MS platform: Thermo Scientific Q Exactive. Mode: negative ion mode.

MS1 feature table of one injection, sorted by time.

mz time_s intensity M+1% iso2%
196.073 498 4.5e4 - -
186.103 499 3.2e5 - -
141.070 499 5.6e4 - -
171.066 501 4.1e4 - -
281.108 502 1.1e5 - -
286.912 502 6.0e4 - -
597.183 502 5.2e4 - -
235.953 504 2.1e5 - -
199.058 504 4.6e4 - -
244.109 505 1.8e5 - -
183.092 507 4.2e4 - -
163.082 510 1.3e5 - -
155.027 510 1.1e5 - -
174.036 513 1.5e5 - -
176.033 514 5.5e4 - -
177.905 514 4.5e4 - -
134.944 514 4.2e4 - -
106.041 516 4.0e5 - -
132.900 516 1.9e5 - -
224.803 516 1.2e5 - -
226.801 516 5.3e4 - -
155.009 516 5.1e4 - -
127.001 517 8.0e4 - -
134.844 517 4.6e4 - -
88.997 520 2.7e5 - -
130.051 520 6.6e4 - -
187.042 521 1.6e5 - -
137.892 521 1.2e5 - -
176.002 523 1.8e5 - -
313.097 523 8.3e4 - -
172.088 523 5.9e4 - -
235.068 523 4.3e4 - -
103.006 524 2.6e5 - -
171.027 524 5.7e4 - -
135.894 526 4.0e5 - -
259.113 526 1.5e5 12 -
71.013 526 7.2e4 - -
176.983 526 4.8e4 - -
138.890 526 4.3e4 - -
200.061 527 6.6e4 - -
229.072 527 5.6e4 - -
153.103 529 2.9e5 - -
201.057 529 2.8e5 - -
89.051 529 2.3e5 - -
185.043 530 2.0e5 - -
336.135 530 1.9e5 20 -
236.953 531 1.0e5 - -
189.042 533 5.2e4 - -
74.962 533 4.9e4 - -
249.051 534 6.3e4 - -
156.965 534 5.5e4 - -
180.041 534 5.4e4 - -
198.892 536 5.1e4 - -
121.944 537 2.0e5 - -
190.026 537 7.5e4 - -
181.009 537 6.1e4 - -
180.926 537 4.3e4 - -
128.035 539 2.5e5 - -
123.988 539 8.2e4 - -
84.045 539 5.9e4 - -
223.020 539 4.1e4 - -
117.055 542 8.2e4 - -
232.979 542 4.2e4 - -
235.072 543 1.2e5 - -
141.070 543 6.9e4 - -
229.072 545 4.6e4 - -
225.064 548 1.8e5 - -
142.066 548 1.8e5 - -
278.000 548 1.1e5 - -
283.023 548 6.5e4 - -
140.964 548 6.3e4 - -
307.067 548 6.0e4 - -
285.085 549 3.0e5 13 -
194.906 549 2.8e5 - -
203.176 549 1.9e5 15 -
164.137 549 1.6e5 - -
88.998 549 1.2e5 - -
89.051 549 1.0e5 - -
122.024 549 6.2e4 - -
247.990 549 4.9e4 - -
211.882 549 4.5e4 - -
204.079 550 1.8e5 - -
288.060 550 1.3e5 - -
299.070 550 1.2e5 - -
72.009 550 1.1e5 - -
140.963 550 6.9e4 - -
398.123 550 6.0e4 - -
130.066 550 5.2e4 - -
195.906 550 5.2e4 - -
378.955 550 4.8e4 - -
346.018 550 4.8e4 - -
232.069 552 3.1e5 - -
239.059 552 2.6e5 11 26
151.026 552 2.3e5 - -
429.154 552 2.1e5 24 -
407.172 552 2.0e5 19 -
164.047 552 1.6e5 - -
88.997 552 1.6e5 - -
487.112 552 1.6e5 18 33
356.171 552 1.5e5 - -
